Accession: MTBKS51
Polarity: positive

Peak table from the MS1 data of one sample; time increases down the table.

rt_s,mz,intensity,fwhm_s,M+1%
9,145.930,3.5e1,9,-
16,145.931,3.4e1,6,-
16,130.009,3.2e1,9,-
19,102.014,3.3e1,37,-
19,128.952,7.1e1,24,-
28,186.956,4.6e1,10,-
29,145.929,4.2e1,14,-
29,135.947,3.6e1,23,-
33,186.959,4.3e1,11,-
35,118.943,3.6e1,36,-
37,143.962,4.4e1,6,-
39,117.935,3.9e1,4,-
41,112.112,3.6e1,3,-
41,129.139,4.4e1,6,-
42,203.925,3.2e1,4,-
43,639.884,9.4e1,3,-
43,412.923,5.8e1,3,-
43,105.005,5.4e1,4,-
43,156.016,3.4e1,4,-
43,638.881,1.1e2,4,-
43,125.988,1.1e2,4,-
43,202.974,1.0e2,4,-
43,201.977,9.7e1,3,-
43,382.926,8.4e1,2,-
43,641.887,8.0e1,3,-
43,100.026,7.3e1,4,-
43,183.963,7.0e1,2,-
43,426.893,6.8e1,2,-
43,642.875,6.2e1,3,-
43,123.041,6.2e1,5,-
43,267.931,5.1e1,4,-
43,524.907,4.9e1,3,-
43,643.870,4.4e1,3,-
43,105.964,4.1e1,4,-
43,414.877,3.7e1,3,-
43,152.040,3.5e1,4,-
43,655.868,3.4e1,3,-
43,110.267,3.3e1,3,-
44,225.988,1.1e2,4,26
44,263.935,1.1e2,3,-
44,149.955,1.0e2,4,-
44,214.917,7.4e1,3,-
44,151.952,6.3e1,4,-
44,133.000,4.4e1,4,-
44,269.949,4.2e1,3,-
44,540.873,4.1e1,3,-
44,241.994,3.9e1,3,-
44,184.962,7.3e1,3,-
44,130.017,4.4e1,4,-
47,209.011,1.1e2,2,-
47,1059.434,9.7e1,2,-
48,1042.457,1.0e2,2,-
49,1093.454,7.5e1,3,-
49,196.049,1.1e2,2,-
50,275.848,1.0e2,2,-
50,184.074,1.0e2,3,-
50,376.803,9.7e1,2,-
50,411.783,8.0e1,2,-
51,105.113,1.2e2,4,-
51,310.828,1.2e2,3,-
51,102.056,8.6e1,3,-
51,120.067,4.4e1,7,-
51,104.402,4.3e1,2,-
51,642.976,3.2e1,4,-
52,291.129,4.2e1,2,-
52,159.077,1.1e2,3,-
52,214.062,9.1e1,3,-
53,457.120,6.2e1,3,-
54,591.043,5.2e1,2,-
55,203.151,7.4e1,4,-
55,462.191,5.5e1,4,-
55,247.047,3.3e1,7,-
56,163.061,1.2e2,3,-
56,725.203,1.1e2,3,-
56,476.164,1.1e2,2,-
56,489.193,8.9e1,2,-
56,396.050,8.3e1,4,-
56,738.157,7.8e1,3,-
56,491.177,5.3e1,2,-
56,143.034,4.1e1,9,-
56,339.081,4.0e1,3,-
56,360.148,1.2e2,3,-
56,189.040,9.0e1,4,-
56,177.040,8.1e1,2,-
56,157.014,6.9e1,6,-
56,115.039,6.9e1,5,-
56,225.017,6.1e1,2,-
56,143.037,5.5e1,5,-
56,106.051,5.4e1,4,-
56,249.039,5.3e1,5,-
56,476.012,5.2e1,3,-
56,411.087,3.8e1,5,-
56,1053.168,3.5e1,3,-
57,808.085,8.0e1,4,-
57,308.089,3.3e1,3,-
57,495.015,7.9e1,9,33
57,531.062,4.1e1,6,-
57,350.045,3.3e1,6,-
58,264.021,7.0e1,5,-
58,174.893,3.8e1,4,-
